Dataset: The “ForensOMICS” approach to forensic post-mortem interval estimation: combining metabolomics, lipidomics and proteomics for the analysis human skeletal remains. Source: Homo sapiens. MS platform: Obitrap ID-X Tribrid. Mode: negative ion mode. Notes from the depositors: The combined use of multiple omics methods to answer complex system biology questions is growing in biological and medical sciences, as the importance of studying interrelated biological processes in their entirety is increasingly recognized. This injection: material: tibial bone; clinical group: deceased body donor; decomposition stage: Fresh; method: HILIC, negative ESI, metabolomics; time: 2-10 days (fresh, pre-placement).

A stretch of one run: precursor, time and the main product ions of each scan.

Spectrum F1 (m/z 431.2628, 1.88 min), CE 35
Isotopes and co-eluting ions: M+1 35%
84.011 : 14
96.959 : 28
100.933 : 20
105.861 : 15
112.985 : 67
154.146 : 16
277.216 : 24
282.994 : 18
295.227 : 100
311.168 : 52
311.222 : 20
317.207 : 21
363.214 : 69

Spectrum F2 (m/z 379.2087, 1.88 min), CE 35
174.955 : 7
183.011 : 7
311.167 : 100

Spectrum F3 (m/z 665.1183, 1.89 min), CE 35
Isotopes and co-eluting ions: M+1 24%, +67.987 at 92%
189.845 : 4
291.199 : 6
293.178 : 10
325.183 : 100
325.205 : 4
393.170 : 41
461.156 : 7
626.328 : 4

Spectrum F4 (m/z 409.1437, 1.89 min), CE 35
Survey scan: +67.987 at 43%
96.960 : 15
183.011 : 9
241.292 : 6
289.710 : 7
325.183 : 100

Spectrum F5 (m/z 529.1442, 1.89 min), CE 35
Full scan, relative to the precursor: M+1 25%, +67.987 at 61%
325.183 : 100
393.170 : 17

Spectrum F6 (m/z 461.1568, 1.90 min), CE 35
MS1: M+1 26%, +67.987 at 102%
325.183 : 100
393.170 : 15

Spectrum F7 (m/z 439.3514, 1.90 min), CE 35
68.044 : 63
88.919 : 58
157.064 : 62
159.932 : 61
185.808 : 62
235.260 : 61
260.922 : 67
325.183 : 100
325.918 : 67

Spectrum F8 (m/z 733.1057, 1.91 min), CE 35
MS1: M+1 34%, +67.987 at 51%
166.196 : 4
293.177 : 7
299.108 : 5
325.182 : 100
339.198 : 6
360.985 : 5
361.912 : 5
393.170 : 29
529.146 : 8

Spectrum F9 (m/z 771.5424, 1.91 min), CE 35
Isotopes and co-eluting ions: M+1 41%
305.213 : 8
325.182 : 100

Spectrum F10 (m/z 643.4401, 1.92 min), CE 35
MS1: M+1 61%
183.011 : 8
291.197 : 15
293.178 : 22
295.226 : 9
305.214 : 19
311.166 : 13
325.183 : 100
326.185 : 6

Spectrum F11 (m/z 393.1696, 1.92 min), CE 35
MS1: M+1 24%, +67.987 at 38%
183.011 : 6
325.182 : 100

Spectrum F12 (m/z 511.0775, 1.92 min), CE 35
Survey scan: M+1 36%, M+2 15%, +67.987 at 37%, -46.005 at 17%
208.975 : 5
223.027 : 21
225.007 : 100
239.058 : 5
243.017 : 7
299.025 : 14
325.183 : 17
326.186 : 27
333.072 : 17
357.013 : 26
358.992 : 5
373.044 : 23
375.023 : 7
465.168 : 10

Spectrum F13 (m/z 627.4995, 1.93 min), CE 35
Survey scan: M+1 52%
100.933 : 7
111.081 : 8
115.920 : 6
158.975 : 8
164.134 : 6
189.998 : 6
195.138 : 7
232.931 : 5
277.216 : 12
283.729 : 6
293.177 : 34
293.209 : 7
294.181 : 9
295.173 : 6
295.226 : 100
325.182 : 28
339.198 : 18
393.104 : 5
550.372 : 6
581.606 : 6

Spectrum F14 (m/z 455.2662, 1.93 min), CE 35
96.959 : 10
112.985 : 9
130.037 : 6
154.121 : 6
254.907 : 6
297.242 : 11
319.046 : 7
325.183 : 43
391.233 : 59
409.243 : 55
409.272 : 8
455.267 : 100

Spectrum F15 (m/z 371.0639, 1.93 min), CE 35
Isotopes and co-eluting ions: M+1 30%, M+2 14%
63.054 : 6
79.957 : 18
223.026 : 7
225.006 : 22
225.024 : 14
228.772 : 6
234.083 : 5
236.745 : 6
249.274 : 7
304.910 : 6
305.214 : 100
351.861 : 6
357.012 : 57
358.992 : 8

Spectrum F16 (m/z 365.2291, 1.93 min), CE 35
70.963 : 6
72.052 : 6
83.937 : 7
125.146 : 6
180.946 : 6
279.232 : 11
297.242 : 100
301.216 : 9
319.226 : 48
365.229 : 24

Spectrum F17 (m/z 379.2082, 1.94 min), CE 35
124.951 : 5
128.099 : 5
134.920 : 4
144.981 : 4
146.960 : 14
162.832 : 5
174.955 : 38
183.012 : 7
242.941 : 5
285.222 : 4
295.226 : 8
311.167 : 100
311.949 : 5

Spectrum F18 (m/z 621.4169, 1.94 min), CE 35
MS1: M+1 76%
86.862 : 5
234.035 : 5
291.199 : 5
293.177 : 14
305.214 : 12
325.183 : 100
325.203 : 9
339.199 : 6
419.762 : 6
553.073 : 4

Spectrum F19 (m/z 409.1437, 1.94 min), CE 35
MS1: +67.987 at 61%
100.913 : 6
139.833 : 7
184.904 : 7
213.990 : 7
325.183 : 100
341.196 : 41
383.416 : 7
387.913 : 7

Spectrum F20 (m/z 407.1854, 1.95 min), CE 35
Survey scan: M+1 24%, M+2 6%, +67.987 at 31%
183.011 : 5
339.198 : 100

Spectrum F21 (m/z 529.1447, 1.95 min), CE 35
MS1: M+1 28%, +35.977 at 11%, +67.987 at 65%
325.183 : 100
393.170 : 18

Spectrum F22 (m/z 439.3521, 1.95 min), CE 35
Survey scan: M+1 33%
105.029 : 64
293.145 : 88
297.923 : 67
325.182 : 100
365.713 : 72

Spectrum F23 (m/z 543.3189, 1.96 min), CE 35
96.960 : 5
339.198 : 100
407.185 : 21
543.319 : 34

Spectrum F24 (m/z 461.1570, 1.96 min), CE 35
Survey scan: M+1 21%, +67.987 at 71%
325.183 : 100
393.170 : 13

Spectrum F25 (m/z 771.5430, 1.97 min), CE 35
125.009 : 5
128.001 : 6
144.943 : 5
159.974 : 6
183.012 : 7
194.953 : 6
305.214 : 50
325.182 : 100
339.198 : 16
341.711 : 8
367.231 : 10
398.358 : 7
524.189 : 8
553.836 : 8

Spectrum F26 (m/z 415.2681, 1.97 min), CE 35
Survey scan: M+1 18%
151.081 : 28
240.221 : 30
279.231 : 39
306.088 : 32
369.285 : 100

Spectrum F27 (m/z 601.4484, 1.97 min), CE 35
112.072 : 10
173.920 : 9
204.780 : 9
269.211 : 32
291.199 : 13
305.214 : 100
339.199 : 42
555.321 : 12
562.821 : 11

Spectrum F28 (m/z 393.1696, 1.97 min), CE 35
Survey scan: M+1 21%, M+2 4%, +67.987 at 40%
183.011 : 5
325.183 : 100

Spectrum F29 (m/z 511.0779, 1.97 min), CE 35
112.985 : 8
155.017 : 7
158.973 : 6
223.027 : 27
225.007 : 100
239.058 : 13
243.017 : 7
299.025 : 15
315.060 : 18
319.858 : 7
325.184 : 25
326.186 : 33
333.071 : 45
357.012 : 27
373.044 : 26
375.023 : 9
446.843 : 6
465.168 : 34
492.979 : 11

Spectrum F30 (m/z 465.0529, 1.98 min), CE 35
67.013 : 15
223.027 : 39
224.948 : 21
225.007 : 34
264.978 : 18
267.188 : 16
284.972 : 22
299.025 : 23
327.019 : 24
339.198 : 73
342.962 : 25
358.992 : 100
377.002 : 23
401.040 : 30

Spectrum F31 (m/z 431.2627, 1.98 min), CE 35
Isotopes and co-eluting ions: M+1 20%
112.985 : 65
135.917 : 43
191.899 : 42
293.210 : 90
295.227 : 100
317.209 : 49
363.213 : 88

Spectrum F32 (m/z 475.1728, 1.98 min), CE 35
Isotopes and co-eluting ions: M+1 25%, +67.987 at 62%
339.198 : 100
407.185 : 13

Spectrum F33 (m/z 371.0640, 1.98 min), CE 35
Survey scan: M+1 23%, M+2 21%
79.957 : 10
203.791 : 4
208.975 : 7
225.006 : 22
282.993 : 5
305.214 : 100
357.012 : 32

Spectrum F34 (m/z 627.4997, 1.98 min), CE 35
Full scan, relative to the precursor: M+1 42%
128.044 : 5
249.261 : 4
277.216 : 6
293.178 : 6
295.226 : 100
305.213 : 6
325.183 : 5
339.198 : 26
407.185 : 4

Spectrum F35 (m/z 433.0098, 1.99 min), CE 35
66.940 : 20
88.990 : 19
112.985 : 87
153.092 : 20
284.973 : 39
297.242 : 100
365.229 : 92
392.244 : 18
407.788 : 25
433.011 : 27

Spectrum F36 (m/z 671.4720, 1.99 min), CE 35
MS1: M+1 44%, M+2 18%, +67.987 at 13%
183.011 : 4
339.198 : 100

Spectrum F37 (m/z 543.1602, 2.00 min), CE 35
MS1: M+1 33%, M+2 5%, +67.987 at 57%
339.198 : 100
407.186 : 19

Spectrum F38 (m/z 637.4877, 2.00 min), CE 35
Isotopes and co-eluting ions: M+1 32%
79.957 : 5
305.214 : 100
339.198 : 44
340.201 : 5

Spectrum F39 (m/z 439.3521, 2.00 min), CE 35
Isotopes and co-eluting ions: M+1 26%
82.992 : 79
96.960 : 100
106.942 : 78
107.924 : 71
206.031 : 65
230.957 : 72
264.942 : 82
303.233 : 93
313.250 : 71
330.785 : 74

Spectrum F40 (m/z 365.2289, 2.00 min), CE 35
87.085 : 5
155.107 : 4
279.232 : 17
297.242 : 100
301.216 : 6
319.226 : 23
347.254 : 5
365.229 : 33

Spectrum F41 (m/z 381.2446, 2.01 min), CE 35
96.959 : 100
244.887 : 15
253.089 : 20
297.242 : 19
301.213 : 18
315.347 : 13
317.208 : 31
323.920 : 15
335.219 : 18

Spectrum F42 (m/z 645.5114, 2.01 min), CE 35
95.869 : 11
208.911 : 13
225.147 : 13
263.101 : 12
272.779 : 14
295.227 : 43
305.214 : 49
325.183 : 52
339.198 : 100
353.911 : 16
367.049 : 13
373.199 : 12
388.747 : 13
410.412 : 12
427.940 : 13
449.420 : 13
607.848 : 13

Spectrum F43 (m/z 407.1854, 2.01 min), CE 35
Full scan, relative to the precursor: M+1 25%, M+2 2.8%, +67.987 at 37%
183.011 : 6
339.198 : 100

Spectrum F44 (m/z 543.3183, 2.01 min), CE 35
339.198 : 100
407.185 : 19
543.318 : 17

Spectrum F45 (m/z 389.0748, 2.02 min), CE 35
73.890 : 27
136.856 : 27
149.009 : 100
165.040 : 54
167.019 : 38
223.027 : 97
285.181 : 33
297.046 : 61
299.025 : 31
371.064 : 35

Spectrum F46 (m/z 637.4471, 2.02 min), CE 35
79.957 : 5
112.985 : 5
297.243 : 4
305.214 : 100
339.198 : 54
340.203 : 4

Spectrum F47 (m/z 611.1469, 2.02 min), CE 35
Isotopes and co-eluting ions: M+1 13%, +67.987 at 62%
291.198 : 7
339.198 : 100
407.185 : 33

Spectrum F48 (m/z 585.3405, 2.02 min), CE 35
75.054 : 4
91.021 : 16
93.044 : 4
165.040 : 6
223.027 : 84
225.007 : 69
225.205 : 5
239.059 : 26
243.017 : 7
282.994 : 20
291.987 : 4
299.025 : 100
305.215 : 5
335.721 : 4
339.198 : 6
340.201 : 8
357.012 : 26
373.044 : 27
375.023 : 8
417.483 : 4
418.960 : 5
585.342 : 12

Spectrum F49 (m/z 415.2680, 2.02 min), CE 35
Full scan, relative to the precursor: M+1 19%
69.034 : 29
70.052 : 22
82.889 : 21
86.051 : 26
128.010 : 23
139.063 : 28
198.237 : 24
249.161 : 24
279.231 : 100
303.335 : 28
376.351 : 27

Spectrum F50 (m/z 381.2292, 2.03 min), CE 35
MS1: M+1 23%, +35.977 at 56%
71.903 : 2
96.959 : 18
115.045 : 2
244.264 : 2
244.887 : 4
253.089 : 6
267.104 : 4
295.226 : 5
297.242 : 6
355.371 : 2
381.229 : 100

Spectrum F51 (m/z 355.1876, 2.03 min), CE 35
72.986 : 93
91.125 : 85
159.932 : 90
179.209 : 89
246.255 : 87
252.265 : 92
330.974 : 100
336.003 : 96
